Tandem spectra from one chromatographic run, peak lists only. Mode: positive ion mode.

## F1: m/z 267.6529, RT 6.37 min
+++ [over 30%]: [184.0729	124.9994]
++ [10 to 30%]: [240.1000	181.0253	180.9566	162.9455	154.9394	136.9302	118.9189	112.9919	104.1067	86.0959]
+ [up to 10%]: [238.0319	216.0876	210.9662	198.9703	192.9536	185.0805	168.8679	166.0636	139.0299	135.9226	131.0014	112.0191	98.9832]

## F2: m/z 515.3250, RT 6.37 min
+++ [over 30%]: [459.2484	313.2723	146.9814]
++ [10 to 30%]: [512.8293	512.3228	460.2523	104.1057	86.0959]
+ [up to 10%]: [513.3288	240.0994	184.0734]

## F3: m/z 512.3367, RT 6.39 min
+++ [over 30%]: [510.3059	509.9770	509.3262	426.9272	423.2519	358.0007	184.0730	89.0646]

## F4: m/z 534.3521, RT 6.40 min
+++ [over 30%]: [436.0942	188.0943	180.9564	133.0851]

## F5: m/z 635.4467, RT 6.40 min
+++ [over 30%]: [568.3436	475.2185	457.2094	146.9811	104.1063]

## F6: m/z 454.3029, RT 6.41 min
+++ [over 30%]: [313.2740]
++ [10 to 30%]: [314.2773	282.2769]
+ [up to 10%]: [315.2760	257.2442	239.2449	155.0077	123.1163	109.1001	69.0704]

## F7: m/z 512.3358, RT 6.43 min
+++ [over 30%]: [509.8279	509.3210	469.3644	468.3654	104.1064]

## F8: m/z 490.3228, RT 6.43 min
+++ [over 30%]: [487.3042	369.9874	262.9208	187.0238	136.9204]
++ [10 to 30%]: [469.0098]

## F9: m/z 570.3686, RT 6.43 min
+++ [over 30%]: [184.0728	104.1064]
+ [up to 10%]: [185.0768	124.9996	86.0961]

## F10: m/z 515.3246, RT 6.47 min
+++ [over 30%]: [459.2478	104.1066]
++ [10 to 30%]: [478.3293	460.2513]
+ [up to 10%]: [486.2780	485.7754	313.2733	146.9808	86.0960]

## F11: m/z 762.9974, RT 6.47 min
+++ [over 30%]: [518.3215	104.1065]
++ [10 to 30%]: [759.5738	519.3251	515.3134	184.0727]
+ [up to 10%]: [760.5729	515.8153	496.3383	459.2467]

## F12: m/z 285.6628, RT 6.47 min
+++ [over 30%]: [184.0725	162.9460	112.9910	104.1067]
++ [10 to 30%]: [210.9675	192.9565	180.9569	136.9300	131.0011	118.9201	86.0957]
+ [up to 10%]: [258.0410	254.9940	240.0977	240.0329	236.9826	228.9780	226.0177	222.0166	216.9789	208.0040	198.9669	172.9539	167.0435	163.0126	158.0388	154.9410	150.0359	139.0310	125.0006]

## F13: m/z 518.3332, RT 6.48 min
+++ [over 30%]: [459.2483	104.1065]
++ [10 to 30%]: [460.2517	313.2733	146.9814]
+ [up to 10%]: [478.3304	461.2553	314.2779	184.0726	105.1100	86.0964]

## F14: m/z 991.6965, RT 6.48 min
+++ [over 30%]: [496.3402]
++ [10 to 30%]: [497.3436	104.1066]
+ [up to 10%]: [498.3450	184.0723]

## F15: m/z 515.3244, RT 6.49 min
+++ [over 30%]: [459.2478	104.1065]
++ [10 to 30%]: [478.3300	460.2522]
+ [up to 10%]: [486.2759	485.7742	313.2728	146.9808	86.0964]

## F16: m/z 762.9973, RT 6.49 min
+++ [over 30%]: [760.5799	759.5722	518.3236	184.0730	104.1062]
++ [10 to 30%]: [185.0761]
+ [up to 10%]: [519.3229	515.3122	186.0791]

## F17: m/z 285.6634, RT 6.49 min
+++ [over 30%]: [184.0730	162.9462	112.9892	104.1063]
++ [10 to 30%]: [240.0324	210.9672	192.9563	180.9554	154.9443	136.9309	131.0004	124.9987	86.0981]
+ [up to 10%]: [258.0385	256.1558	236.9882	228.9802	216.9769	185.0736	181.0209	165.0320	163.0137	159.1229	118.9182	107.0818]

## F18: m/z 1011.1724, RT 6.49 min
+++ [over 30%]: [518.3194	104.1069]
++ [10 to 30%]: [568.3386	519.3234	496.3362	105.1105]
+ [up to 10%]: [671.4634	546.3602	271.1783]

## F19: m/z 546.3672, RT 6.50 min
+++ [over 30%]: [184.0728	104.1064]
+ [up to 10%]: [528.3462	185.0759	124.9992	86.0958]

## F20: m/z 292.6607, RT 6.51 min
+++ [over 30%]: [184.0730	112.9896	104.1062]
++ [10 to 30%]: [240.0972	210.9699	192.9581	180.9568	162.9445	154.9385	136.9277	130.9996	124.9995	86.0980]
+ [up to 10%]: [258.0388	254.1149	240.0317	216.9856	198.9665	166.0627	139.0291	135.9208	107.0831	105.0695	95.0836	93.0696	81.0697]

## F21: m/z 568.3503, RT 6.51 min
+++ [over 30%]: [509.2632	104.1064]
++ [10 to 30%]: [510.2664	184.0731	146.9814]
+ [up to 10%]: [511.2676	465.2386	363.2892]

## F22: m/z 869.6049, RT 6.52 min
+++ [over 30%]: [518.3123	104.1078]
++ [10 to 30%]: [568.3364	135.9985]

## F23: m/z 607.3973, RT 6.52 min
+++ [over 30%]: [560.2960	485.2656	369.0875	309.1242	288.1888	286.0356	249.1721	147.1014	133.0852	104.1044]

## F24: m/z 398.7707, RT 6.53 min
+++ [over 30%]: [337.2024	319.1931]
++ [10 to 30%]: [338.2052	331.2134	320.1974	163.0147]
+ [up to 10%]: [355.2192	354.0810	339.2159	313.2090	295.1952	283.2564	184.0722	180.9581	110.9768	86.0960	85.1019]

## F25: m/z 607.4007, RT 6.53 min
+++ [over 30%]: [604.3815	560.3013	545.3474	544.3331	504.2732	502.3449	485.2675	235.1528	133.0828	104.1063]

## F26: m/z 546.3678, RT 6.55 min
+++ [over 30%]: [184.0726	146.9803	104.1059]
++ [10 to 30%]: [485.2654	339.2900	86.0954]
+ [up to 10%]: [544.3442	528.3347	185.0772]

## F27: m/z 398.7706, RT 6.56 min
+++ [over 30%]: [337.2057	319.1938]
++ [10 to 30%]: [338.2115	320.1980	313.2055	163.0162]
+ [up to 10%]: [380.3096	379.3167	355.2238	339.2074	332.2164	331.2141	317.1770	299.1364	181.0266	180.9589	164.0188	124.9991	95.0847	86.0964]

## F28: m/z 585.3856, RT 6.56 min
+++ [over 30%]: [583.2554	582.8578	582.3698	525.1865	519.3246	518.3141	496.0337	493.8491	474.7671	133.0839	89.0591]

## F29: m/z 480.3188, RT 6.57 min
+++ [over 30%]: [339.2896]
++ [10 to 30%]: [340.2918	308.2930	155.0116]
+ [up to 10%]: [265.2509	149.1305	135.1157	97.1003	93.0700	81.0698	69.0703]

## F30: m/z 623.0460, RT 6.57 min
+++ [over 30%]: [558.0167	540.0070	477.9904]
++ [10 to 30%]: [475.9955	455.9854	415.9767	393.9698]
+ [up to 10%]: [541.0078	413.9759	395.9697	351.9573	290.9281]

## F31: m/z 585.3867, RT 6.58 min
+++ [over 30%]: [582.3745	558.0183	526.9447	525.1920	524.2733	518.3149	463.2234	315.9714	177.1088	104.1143]

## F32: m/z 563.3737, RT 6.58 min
+++ [over 30%]: [561.3048	560.3585	545.2974	531.3450	518.2628	503.2744	490.4466	476.2172	475.2195	457.2025	275.0023	203.1653	151.0855	145.1207	133.0892	101.0578]

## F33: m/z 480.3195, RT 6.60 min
+++ [over 30%]: [339.2892	184.0744	104.1073]
++ [10 to 30%]: [340.2972	309.2984	308.2938	163.0163	124.9984	98.9831	86.0975]
+ [up to 10%]: [461.2064	382.0584	185.0811	173.0211	166.0632	135.1146	121.1002	109.1003	105.1100	99.0437	97.1006	95.0847	93.0713	83.0843	75.0489	69.0687]

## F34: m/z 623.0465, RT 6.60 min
+++ [over 30%]: [558.0200	540.0075	477.9926]
++ [10 to 30%]: [541.0081	475.9940	455.9907	393.9697]
+ [up to 10%]: [478.9838	457.9848	415.9738	413.9778	331.9532	289.9413]

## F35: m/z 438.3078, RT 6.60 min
+++ [over 30%]: [267.2855	266.2847]
++ [10 to 30%]: [284.2975]
+ [up to 10%]: [420.2907	364.2610	155.0144]

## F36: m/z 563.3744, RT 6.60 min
+++ [over 30%]: [475.2101	445.2736	299.0816	186.1224	104.1065]
++ [10 to 30%]: [473.2041	414.7448	133.0844]

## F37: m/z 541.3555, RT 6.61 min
+++ [over 30%]: [485.2641	104.1063]
++ [10 to 30%]: [486.2669]

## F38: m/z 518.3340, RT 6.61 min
+++ [over 30%]: [184.0730]
++ [10 to 30%]: [104.1069]
+ [up to 10%]: [124.9993	86.0962]

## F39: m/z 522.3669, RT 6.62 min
+++ [over 30%]: [184.0738	104.1071]
+ [up to 10%]: [504.3470	185.0774	125.0001	86.0967]

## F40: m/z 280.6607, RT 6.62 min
+++ [over 30%]: [184.0730	112.9912	104.1071]
++ [10 to 30%]: [210.9686	192.9574	180.9572	166.0605	162.9462	136.9316	131.0016	124.9993	86.0965]
+ [up to 10%]: [240.1017	240.0322	228.9819	224.1042	216.9796	208.0059	198.9678	185.0742	172.9531	163.0144	158.0396	154.9416	139.0309	118.9209	83.0854	69.0716]

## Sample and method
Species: Homo sapiens
MS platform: maXis
Material: blood serum
Clinical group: inflammatory bowel disease
Data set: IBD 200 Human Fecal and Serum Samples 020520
